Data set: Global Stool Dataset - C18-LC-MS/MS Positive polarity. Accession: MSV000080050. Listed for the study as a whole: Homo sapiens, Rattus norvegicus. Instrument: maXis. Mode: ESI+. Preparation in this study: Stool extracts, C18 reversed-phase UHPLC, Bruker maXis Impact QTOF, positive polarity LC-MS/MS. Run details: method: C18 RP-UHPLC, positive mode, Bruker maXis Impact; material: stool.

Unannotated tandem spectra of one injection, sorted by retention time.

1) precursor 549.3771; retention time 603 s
126.0225 32
135.1166 39
143.0889 35
259.2033 35
291.1964 32
296.1502 34
447.3633 32
533.2822 39
547.3580 79
549.3757 100

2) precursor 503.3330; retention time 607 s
119.0849 13
161.1336 19
165.0876 13
200.1020 18
213.1664 14
294.1901 16
333.2217 14
500.3793 14
501.3173 29
503.3330 100

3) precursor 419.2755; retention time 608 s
114.0666 4
121.0661 12
127.0354 3
141.0502 4
149.0961 3
165.0879 4
174.9960 3
229.1894 3
293.1341 10
419.2768 100

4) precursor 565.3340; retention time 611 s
109.1019 6
137.1301 6
159.1183 7
161.1347 6
206.1616 6
261.2177 7
507.3319 13
547.3459 5
563.3597 8
565.3337 100

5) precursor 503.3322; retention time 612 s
147.1198 39
161.1319 27
191.1081 32
230.1172 31
263.1613 29
265.1762 30
279.1549 29
500.3227 28
501.3255 65
503.3347 100

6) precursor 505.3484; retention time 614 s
135.1152 23
182.1219 18
203.1388 18
211.1437 28
343.2567 26
362.2344 45
368.2399 18
502.3233 22
503.3312 59
505.3479 100

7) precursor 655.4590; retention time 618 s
335.1755 9
336.1836 8
337.1814 69
338.1855 19
339.1854 9
351.2469 12
352.2533 15
353.1929 8
355.1917 100
356.1956 21

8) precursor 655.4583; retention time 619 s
335.1703 12
337.1818 79
338.1840 19
339.1845 9
351.2504 11
352.2533 11
353.1942 8
355.1919 100
356.1950 26
373.1978 13

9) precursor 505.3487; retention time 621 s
147.1145 16
151.0784 15
261.1852 14
279.1539 22
281.1743 19
343.1599 15
487.3418 19
502.3174 14
503.3326 82
505.3500 100

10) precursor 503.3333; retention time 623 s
121.1001 9
131.0849 10
185.1347 12
252.1249 8
279.1546 19
281.1752 15
317.2036 9
344.1703 13
501.3197 21
503.3329 100

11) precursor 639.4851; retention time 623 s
237.1844 17
301.1378 19
313.2693 17
321.2043 35
339.2194 100
357.2312 88
358.2306 22
375.2397 44
376.2400 20
639.4893 16

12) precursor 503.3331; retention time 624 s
145.0227 15
187.1504 16
261.1446 12
277.1508 16
279.1581 14
281.1732 26
487.3492 14
500.3705 22
501.3327 13
503.3310 100

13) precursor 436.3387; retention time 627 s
140.0664 5
147.1181 4
165.0904 6
175.1447 4
304.2602 6
323.2531 23
337.1790 6
418.3304 8
419.3368 4
436.3383 100

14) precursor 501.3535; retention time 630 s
109.0994 7
135.1168 9
143.0806 5
191.0657 7
198.0938 5
279.1577 10
423.3724 6
433.1930 6
499.3702 11
501.3552 100

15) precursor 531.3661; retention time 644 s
93.0709 8
109.0980 9
135.1188 7
149.0937 7
230.1084 7
263.1522 9
341.2410 5
386.2763 5
529.3491 21
531.3644 100

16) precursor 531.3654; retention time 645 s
133.1000 9
165.1645 12
263.1731 11
281.1704 9
303.2630 8
513.3651 10
528.3347 11
529.3503 35
529.3983 12
531.3658 100

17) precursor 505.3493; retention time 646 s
199.1472 23
279.1544 34
280.1613 29
281.1693 48
337.2478 23
466.2291 24
467.3372 30
485.3419 24
503.3355 51
505.3482 100

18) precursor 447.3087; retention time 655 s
80.0835 23
102.0728 17
146.1234 17
171.1182 24
189.0047 18
203.1729 25
217.1553 21
299.2527 19
349.2350 20
447.3073 100

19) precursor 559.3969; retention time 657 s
123.1163 29
194.1100 20
242.1817 21
291.2212 24
299.1578 20
335.2232 26
393.2180 25
540.3740 21
557.3798 79
559.3942 100

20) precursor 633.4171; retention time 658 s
337.2294 23
343.2194 17
363.1352 14
462.2120 12
570.4589 13
575.3974 16
613.4415 15
615.3696 13
631.4613 60
633.4178 100

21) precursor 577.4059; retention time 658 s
145.1007 18
247.1720 17
277.2182 29
301.1448 32
318.0642 18
337.2333 20
535.2670 19
575.4061 100
575.4840 22
577.4019 70

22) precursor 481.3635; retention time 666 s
140.0629 13
189.1622 13
275.2625 13
291.2823 16
397.3100 20
398.3171 15
412.4946 13
451.3535 15
463.3623 13
481.3665 100

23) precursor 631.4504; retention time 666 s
305.2489 14
307.2231 8
307.2603 30
308.2592 9
348.2866 100
349.2903 19
353.2236 9
628.4250 10
629.4412 24
631.4567 34

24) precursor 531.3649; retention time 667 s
133.0845 10
140.0652 19
181.0962 10
249.1323 10
265.1796 12
279.1573 21
291.2316 13
397.2768 16
529.3501 19
531.3643 100

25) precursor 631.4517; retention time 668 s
175.1519 31
279.2329 20
307.2618 54
337.2329 35
348.2845 51
349.2837 35
353.2357 20
615.4472 19
629.4317 59
631.4542 100

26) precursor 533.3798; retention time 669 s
134.1031 7
140.0676 9
165.0192 9
245.1568 11
247.1738 8
279.1626 8
325.2512 11
338.2297 8
531.3666 47
533.3768 100

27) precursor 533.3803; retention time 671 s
131.0827 9
145.1042 15
253.1369 10
285.1748 18
303.1794 16
417.3005 12
515.3735 22
530.3432 8
531.3672 43
533.3786 100

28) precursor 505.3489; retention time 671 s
145.0303 42
177.0539 62
225.1600 19
253.1385 27
281.1721 69
282.1784 26
283.1870 21
303.1823 20
327.3406 19
505.3498 100

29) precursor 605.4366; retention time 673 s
122.1149 16
137.1028 22
165.0904 100
301.1436 16
325.1970 16
351.2103 26
467.3415 19
579.2548 25
603.4176 32
605.4434 35

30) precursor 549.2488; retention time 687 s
311.1895 6
433.1987 6
434.2084 5
461.1917 6
475.2130 5
493.2592 14
494.2564 5
521.2550 27
522.2539 9
549.2473 100

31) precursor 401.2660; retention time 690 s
51.9694 14
91.0531 14
120.0801 100
121.0639 62
128.9695 14
150.1393 15
166.0865 31
171.1380 21
399.3014 15
401.2674 83

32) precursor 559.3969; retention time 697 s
105.0673 20
119.0864 15
199.7985 14
281.1722 19
335.2176 15
380.9740 16
409.3518 13
543.3979 16
557.3786 42
559.3962 100

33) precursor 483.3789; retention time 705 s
160.0323 11
291.1606 11
305.1320 12
321.2722 11
325.9832 11
343.2235 13
349.3080 11
408.2911 11
481.3578 20
483.3761 100

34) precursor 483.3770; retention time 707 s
105.0322 17
147.1152 23
153.0462 14
163.1487 15
209.1124 14
339.1115 15
375.2039 17
422.2206 15
481.3626 67
483.3810 100

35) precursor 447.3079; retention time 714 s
98.9848 9
103.0534 8
160.9969 9
171.1232 9
208.1159 9
219.2110 9
279.0851 8
320.1918 9
345.2668 9
447.3080 100

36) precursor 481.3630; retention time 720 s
131.0888 21
139.1095 16
177.1352 15
183.0407 15
336.2003 19
343.1754 19
343.2410 15
346.2348 16
453.4552 15
481.3611 100

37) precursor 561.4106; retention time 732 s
177.1033 13
259.1835 15
268.9769 12
314.9877 13
343.2232 13
515.3442 12
521.6537 13
558.3728 17
559.4153 100
561.4107 63

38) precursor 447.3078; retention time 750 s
139.1149 8
165.0880 9
166.0905 11
187.1430 8
244.2899 8
300.1627 9
337.6925 8
387.2908 20
445.2770 8
447.3072 100

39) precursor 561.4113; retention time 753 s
133.1014 12
149.1327 18
247.2534 12
269.1595 13
281.1701 25
311.2234 14
351.0187 13
559.3995 50
559.4650 16
561.4102 100

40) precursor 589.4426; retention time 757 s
97.0612 18
131.0864 17
139.1141 14
243.2130 20
277.2175 18
336.1782 14
337.2331 22
349.2741 15
587.4272 66
589.4433 100

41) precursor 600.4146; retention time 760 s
133.1014 23
145.0981 41
165.0887 69
180.1006 35
209.1423 21
221.1525 100
222.1576 35
339.2316 30
340.2413 36
367.2645 21

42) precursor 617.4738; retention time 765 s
299.1417 11
301.1512 14
319.2199 14
353.9557 12
411.9779 14
477.9892 13
540.0004 32
601.4116 11
615.4561 91
617.4735 100

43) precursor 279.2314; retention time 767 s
129.8672 9
149.0224 100
186.1306 9
200.1399 9
207.1075 10
226.0498 10
234.1290 23
249.1477 15
263.1654 11
277.2482 9

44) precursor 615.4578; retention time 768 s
299.1358 11
335.2187 19
337.2326 13
429.3200 8
503.8487 8
599.4711 8
612.4479 8
613.4445 34
613.5465 40
615.4563 100

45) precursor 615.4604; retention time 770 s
279.2275 6
299.1415 10
300.1447 8
335.2188 6
337.2348 13
339.2637 6
599.4645 8
613.4458 16
613.5426 19
615.4579 100

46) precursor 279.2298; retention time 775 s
149.0223 100
158.0918 7
180.8635 7
186.1301 8
221.1175 10
234.1263 23
235.1363 7
243.0209 7
248.1452 9
250.1507 16

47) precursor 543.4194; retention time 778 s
127.0803 15
162.0932 12
263.1540 11
287.0979 11
304.3026 11
319.2141 14
352.2078 11
482.7996 12
541.4038 15
543.4217 100

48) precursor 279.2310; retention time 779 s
121.0255 10
123.0768 17
149.0223 100
150.0259 10
179.9799 10
222.1136 10
234.1278 25
236.1427 15
249.1466 16
262.1573 12

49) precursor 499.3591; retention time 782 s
173.0323 86
184.8902 74
244.9180 79
261.2711 100
290.9570 79
321.0083 76
329.1489 75
352.1855 76
356.2182 83
496.4827 75

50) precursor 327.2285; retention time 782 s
117.9578 26
174.1479 12
215.8862 13
220.8650 22
233.8973 13
235.8964 14
245.0331 13
284.2925 16
325.2133 20
327.2286 100

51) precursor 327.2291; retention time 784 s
54.0256 8
116.0485 6
132.0806 6
149.1366 6
207.1276 6
215.8862 9
263.8792 6
286.2868 6
325.2168 8
327.2291 100

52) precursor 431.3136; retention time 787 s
136.1111 10
148.1138 19
153.1368 6
195.1495 10
207.1512 10
356.3296 9
370.3469 13
371.3483 8
429.3831 50
431.3143 100

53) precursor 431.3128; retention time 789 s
128.1099 16
137.0982 21
148.1134 23
165.0890 68
302.2870 15
356.3259 16
370.3430 36
371.3522 17
429.3807 36
431.3135 100

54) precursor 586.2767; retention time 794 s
273.1252 5
286.1303 21
287.1371 6
288.1449 30
289.1495 9
299.1387 89
300.1422 21
301.1541 100
302.1582 23
586.2821 6

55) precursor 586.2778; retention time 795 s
273.1599 4
286.1306 15
287.1348 5
288.1461 26
299.1385 83
300.1425 15
301.1541 100
302.1581 19
586.2783 5

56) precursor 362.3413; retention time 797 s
107.0832 7
137.1341 8
140.1043 13
159.1156 7
168.1386 10
182.1543 12
234.1239 7
306.2745 11
325.8895 7
362.3406 100

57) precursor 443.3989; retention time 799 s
136.1105 21
148.1099 32
153.1378 14
170.9970 13
221.1659 25
370.3488 49
371.3459 24
387.3699 49
441.3190 11
443.3987 100

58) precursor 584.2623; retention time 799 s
255.1506 6
273.1612 7
286.1312 25
287.1384 6
288.1465 26
297.1251 7
299.1382 100
300.1415 28
301.1538 84
302.1589 11

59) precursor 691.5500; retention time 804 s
157.1093 6
159.1155 7
161.1343 5
213.1625 8
245.1548 7
283.2627 6
319.2434 7
355.2635 100
356.2661 18
373.2709 14

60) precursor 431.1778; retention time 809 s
151.0749 20
164.0836 8
165.0944 8
178.9991 8
189.0814 7
191.1084 12
229.0873 7
290.2115 6
415.1496 10
431.1773 100
